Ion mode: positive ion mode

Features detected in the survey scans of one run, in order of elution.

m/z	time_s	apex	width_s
575.480	1017	3.3e1	10
649.569	1017	3.3e1	5
561.459	1017	2.6e1	4
469.892	1017	2.4e1	5
712.605	1017	1.8e1	3
674.601	1017	4.2e1	8
569.540	1017	2.9e1	5
331.199	1017	1.0e1	4
607.535	1018	4.7e1	6
617.512	1018	4.6e1	4
642.535	1018	4.3e1	8
684.582	1018	3.3e1	4
535.454	1018	2.9e1	7
510.466	1018	2.4e1	3
719.558	1018	2.2e1	7
559.473	1018	1.8e1	5
482.426	1018	1.7e1	3
494.418	1018	1.7e1	6
149.024	1018	1.7e1	6
405.278	1018	1.7e1	5
273.158	1019	4.5e1	4
574.476	1019	3.6e1	7
698.580	1019	3.4e1	5
626.593	1019	2.4e1	4
124.088	1019	1.2e1	7
621.559	1019	4.9e1	7
645.550	1019	3.8e1	3
629.520	1019	3.6e1	11
522.453	1019	3.4e1	7
700.606	1019	3.4e1	14
535.469	1019	2.5e1	7
683.575	1019	2.1e1	6
542.530	1019	2.0e1	4
484.453	1019	1.4e1	5
136.025	1019	1.0e1	7
579.517	1020	4.1e1	3
487.326	1020	3.3e1	10
748.683	1020	2.7e1	5
601.487	1020	4.1e1	8
215.123	1020	3.3e1	5
619.413	1020	2.2e1	3
498.860	1020	1.8e1	3
197.968	1020	1.5e1	7
633.551	1021	5.1e1	7
603.508	1021	3.9e1	16
520.441	1021	3.1e1	9
512.473	1021	2.6e1	4
573.467	1021	1.9e1	4
736.608	1021	1.9e1	4
674.590	1021	5.5e1	4
617.540	1021	3.8e1	5
229.135	1021	3.2e1	3
551.487	1021	2.9e1	15
588.498	1022	4.6e1	19
577.503	1022	3.5e1	7
546.456	1022	2.9e1	14
182.186	1022	2.8e1	9
678.632	1022	4.9e1	4
658.576	1022	4.8e1	5
651.610	1022	3.2e1	3
524.484	1022	3.2e1	4
699.590	1022	2.7e1	3
627.490	1022	2.3e1	4
975.443	1022	1.5e1	4
621.377	1023	5.0e1	4
698.597	1023	4.7e1	8
715.632	1023	1.8e1	5
1027.469	1023	3.7e1	8
569.526	1023	3.2e1	6
663.588	1023	3.0e1	4
854.388	1023	2.1e1	5
681.666	1023	1.6e1	4
543.404	1023	1.6e1	3
593.360	1024	4.0e1	7
740.619	1024	2.3e1	4
304.290	1024	2.0e1	4
536.465	1024	5.2e1	3
554.522	1024	4.8e1	4
567.506	1024	3.8e1	4
542.524	1024	3.2e1	7
894.408	1024	2.5e1	6
915.374	1024	2.2e1	8
726.638	1025	2.2e1	6
903.645	1025	1.3e1	5
534.456	1025	4.3e1	14
627.512	1025	3.4e1	8
561.470	1025	3.4e1	3
643.525	1025	3.2e1	5
513.493	1025	1.7e1	3
536.475	1026	5.3e1	8
623.564	1026	4.9e1	6
535.452	1026	3.5e1	6
681.539	1026	3.4e1	5
730.645	1026	3.2e1	5
557.435	1026	1.9e1	4
537.854	1026	1.5e1	4
273.157	1026	5.3e1	30
427.264	1026	3.5e1	9
525.473	1026	2.5e1	3
526.496	1027	3.6e1	11
685.562	1027	3.5e1	5
718.660	1027	3.4e1	6
669.544	1027	3.0e1	7
854.376	1027	2.3e1	3
144.985	1027	5.4e1	22
893.414	1027	5.0e1	10
229.134	1027	3.3e1	3
860.554	1027	3.2e1	4
146.985	1027	3.1e1	5
723.624	1027	2.4e1	3
471.303	1027	2.0e1	4
530.799	1027	1.8e1	3
670.562	1028	4.6e1	6
487.334	1028	4.5e1	9
539.494	1028	4.5e1	5
560.472	1028	4.2e1	14
520.442	1028	4.2e1	7
362.906	1028	3.9e1	3
512.476	1028	3.9e1	8
598.567	1028	3.3e1	4
681.637	1028	2.7e1	4
570.433	1028	2.0e1	4
715.641	1028	1.9e1	4
603.511	1029	5.3e1	5
683.586	1029	3.4e1	5
673.588	1029	2.9e1	4
170.094	1029	1.1e1	8
642.548	1029	5.4e1	7
629.506	1029	3.6e1	8
146.980	1029	2.8e1	10
466.383	1029	2.0e1	5
643.533	1030	4.6e1	4
714.611	1030	4.3e1	4
506.435	1030	3.1e1	3
532.448	1030	2.4e1	5
719.687	1030	2.0e1	7
663.601	1030	4.6e1	8
536.471	1030	4.4e1	4
698.606	1030	4.3e1	5
522.464	1030	4.2e1	4
532.437	1030	3.5e1	7
527.496	1030	1.8e1	3
753.621	1030	1.5e1	7
471.296	1030	1.5e1	5
548.473	1031	5.3e1	24
686.595	1031	5.3e1	9
651.595	1031	4.6e1	8
469.891	1031	3.9e1	15
401.921	1031	3.2e1	5
494.433	1031	2.8e1	4
498.858	1031	2.7e1	5
642.537	1031	5.1e1	4
520.436	1031	3.2e1	6
304.956	1031	3.2e1	5
514.500	1031	2.4e1	4
603.502	1032	5.5e1	9
591.509	1032	5.2e1	19
565.496	1032	4.4e1	3
615.497	1032	4.4e1	5
464.351	1032	3.8e1	4
586.491	1032	3.5e1	3
182.188	1032	3.3e1	22
558.459	1032	3.0e1	3
542.524	1032	2.1e1	5
103.960	1032	1.8e1	10
569.805	1032	1.8e1	5
861.588	1032	1.7e1	5
462.821	1032	1.7e1	5
505.415	1032	1.6e1	6
236.980	1032	1.5e1	5
588.499	1032	5.1e1	5
563.478	1032	5.0e1	11
629.518	1032	4.8e1	6
700.605	1032	4.3e1	12
526.485	1033	4.9e1	7
656.559	1033	4.7e1	4
575.486	1033	3.9e1	7
736.665	1033	3.2e1	6
691.609	1033	2.8e1	6
685.584	1033	2.8e1	2
559.446	1033	2.7e1	7
485.305	1033	1.5e1	5
673.569	1034	4.9e1	4
583.536	1034	4.8e1	4
859.526	1034	4.6e1	5
601.490	1034	3.7e1	11
368.366	1034	2.9e1	2
519.428	1034	2.4e1	4
713.596	1034	2.0e1	3
688.607	1034	5.6e1	9
362.903	1034	4.9e1	5
551.490	1034	4.6e1	8
641.521	1034	4.1e1	6
561.470	1034	3.6e1	13
102.095	1034	2.1e1	15
129.991	1035	4.6e1	11
684.577	1035	4.6e1	6
597.556	1035	3.7e1	4
566.844	1035	3.2e1	8
509.444	1035	2.0e1	4
728.569	1035	1.7e1	4
486.465	1035	1.6e1	8
698.593	1035	3.7e1	8
229.133	1035	3.5e1	6
802.721	1035	2.2e1	8
440.917	1035	1.6e1	12
331.191	1035	1.6e1	5
450.332	1035	1.6e1	4
959.484	1036	5.6e1	4
631.539	1036	5.2e1	14
507.433	1036	1.6e1	3
661.588	1036	4.6e1	10
567.519	1036	4.4e1	7
573.469	1036	3.5e1	12
498.470	1036	2.8e1	13
707.669	1036	2.7e1	4
112.089	1036	2.5e1	7
699.585	1036	2.4e1	3
831.496	1036	1.4e1	4
577.501	1037	5.4e1	13
742.431	1037	4.5e1	5
599.480	1037	4.4e1	5
600.502	1037	4.2e1	4
664.411	1037	4.2e1	4
747.450	1037	3.7e1	5
512.477	1037	3.6e1	4
687.599	1037	3.3e1	5
555.523	1037	2.6e1	5
506.430	1037	2.3e1	4
729.619	1037	1.9e1	4
197.970	1037	1.9e1	7
558.443	1037	2.8e1	7
933.441	1037	1.7e1	8
595.550	1038	5.4e1	7
682.596	1038	4.6e1	4
546.455	1038	3.0e1	5
639.619	1038	2.4e1	4
544.452	1038	1.7e1	5
391.263	1038	1.4e1	3
623.564	1038	4.7e1	3
822.453	1038	3.2e1	6
805.674	1038	1.4e1	4
355.264	1039	4.4e1	24
560.471	1039	4.3e1	16
655.538	1039	3.7e1	6
573.456	1039	2.9e1	4
326.853	1039	2.1e1	4
146.981	1039	2.1e1	3
186.144	1039	1.8e1	5
704.637	1039	4.8e1	5
588.504	1039	4.7e1	4
510.461	1039	3.8e1	5
469.894	1040	5.0e1	6
526.495	1040	5.4e1	6
534.455	1040	5.3e1	13
551.486	1040	4.9e1	3
442.268	1040	4.9e1	6
591.520	1040	4.7e1	5
680.647	1040	4.5e1	5
651.608	1040	4.5e1	11
553.507	1040	4.1e1	5
525.466	1040	2.6e1	3
747.694	1040	2.1e1	9
540.500	1041	5.5e1	7
628.516	1041	5.2e1	16
129.989	1041	4.2e1	6
539.499	1041	4.2e1	11
537.475	1041	3.1e1	7
586.478	1041	4.3e1	14
520.446	1041	3.4e1	8
960.475	1041	2.5e1	6
538.491	1042	5.5e1	6
567.508	1042	4.4e1	6
229.138	1042	3.5e1	3
498.862	1042	2.8e1	5
823.457	1042	2.5e1	4
574.490	1042	5.3e1	4
575.487	1042	4.0e1	6
600.493	1042	4.0e1	5
512.472	1042	3.4e1	6
521.442	1042	2.6e1	10
466.377	1042	2.3e1	5
508.891	1042	1.8e1	8
362.904	1043	5.3e1	3
657.543	1043	4.3e1	16
532.434	1043	4.1e1	6
480.420	1043	1.6e1	7
642.532	1043	5.3e1	11
672.568	1043	5.3e1	9
938.658	1043	1.4e1	5
563.488	1044	5.4e1	4
677.614	1044	4.6e1	12
534.453	1044	3.6e1	3
587.482	1044	3.3e1	6
339.320	1044	1.8e1	7
581.530	1044	4.9e1	9
455.277	1044	4.3e1	8
685.582	1044	2.8e1	3
809.778	1044	2.3e1	12
838.763	1044	1.8e1	5
585.568	1044	1.8e1	4
655.535	1045	4.9e1	5
709.635	1045	3.1e1	3
571.444	1045	3.0e1	4
558.450	1045	2.4e1	8
673.578	1045	4.6e1	7
684.143	1045	4.4e1	7
714.606	1045	4.0e1	2
1021.556	1045	3.7e1	6
498.870	1045	3.6e1	15
711.622	1045	3.2e1	4
537.466	1045	3.1e1	3
621.568	1046	5.2e1	17
656.568	1046	4.9e1	5
686.460	1046	4.7e1	6
659.550	1046	4.3e1	4
469.898	1046	4.1e1	8
746.675	1046	3.1e1	4
535.459	1046	2.8e1	5
520.431	1046	2.7e1	3
559.457	1046	2.6e1	4
702.805	1046	2.1e1	4
452.380	1046	1.5e1	4
682.579	1046	4.8e1	6
362.908	1046	4.4e1	4
546.463	1046	3.8e1	5
215.121	1046	3.7e1	7
605.845	1046	2.1e1	8
665.607	1047	5.6e1	12
338.324	1047	4.5e1	4
712.173	1047	2.6e1	5
960.492	1047	1.5e1	7
536.477	1047	5.2e1	7
716.627	1047	5.0e1	9
522.468	1047	4.7e1	5
565.506	1047	4.7e1	7
419.288	1047	4.5e1	5
498.857	1047	4.3e1	4
700.609	1047	4.2e1	5
573.463	1047	2.7e1	4
684.568	1048	4.5e1	13
679.617	1048	4.0e1	5
561.460	1048	3.6e1	7
747.667	1048	1.9e1	3
526.487	1048	5.0e1	11
647.577	1048	5.0e1	5
670.573	1048	4.7e1	9
639.600	1048	3.3e1	6
766.659	1048	2.4e1	3
687.473	1048	2.4e1	5
577.493	1049	5.6e1	8
661.571	1049	4.8e1	5
601.494	1049	4.0e1	4
553.501	1049	3.8e1	9
520.444	1049	3.5e1	3
217.094	1049	2.2e1	6
776.682	1049	2.1e1	3
1001.383	1049	5.0e1	3
524.476	1049	4.8e1	3
663.597	1049	4.7e1	15
731.634	1049	3.1e1	5
427.270	1049	2.3e1	6
146.978	1049	2.2e1	4
651.494	1049	1.7e1	4
643.536	1050	4.4e1	7
834.389	1050	3.7e1	4
1222.623	1050	3.5e1	3
830.527	1050	3.4e1	4
748.372	1050	3.1e1	2
521.436	1050	2.4e1	4
631.535	1050	5.0e1	10
112.092	1050	2.6e1	11
570.435	1050	1.9e1	3
626.549	1051	5.4e1	7
534.455	1051	4.3e1	7
413.240	1051	4.1e1	6
567.514	1051	4.0e1	5
584.553	1051	3.8e1	5
535.450	1051	3.1e1	4
498.467	1051	2.6e1	5
494.431	1051	2.3e1	6
711.623	1051	2.0e1	4
732.669	1051	3.4e1	3
671.559	1051	3.3e1	3
599.467	1051	3.1e1	3
555.517	1051	2.4e1	6
772.700	1051	2.3e1	4
530.421	1051	1.6e1	7
548.475	1052	5.1e1	9
615.508	1052	4.6e1	6
565.497	1052	4.3e1	3
526.494	1052	3.2e1	7
544.441	1052	2.7e1	14
679.642	1052	2.7e1	5
560.469	1052	4.2e1	10
641.541	1052	3.8e1	3
556.522	1052	3.6e1	9
625.573	1052	3.3e1	4
215.118	1052	2.6e1	4
569.548	1052	2.5e1	7
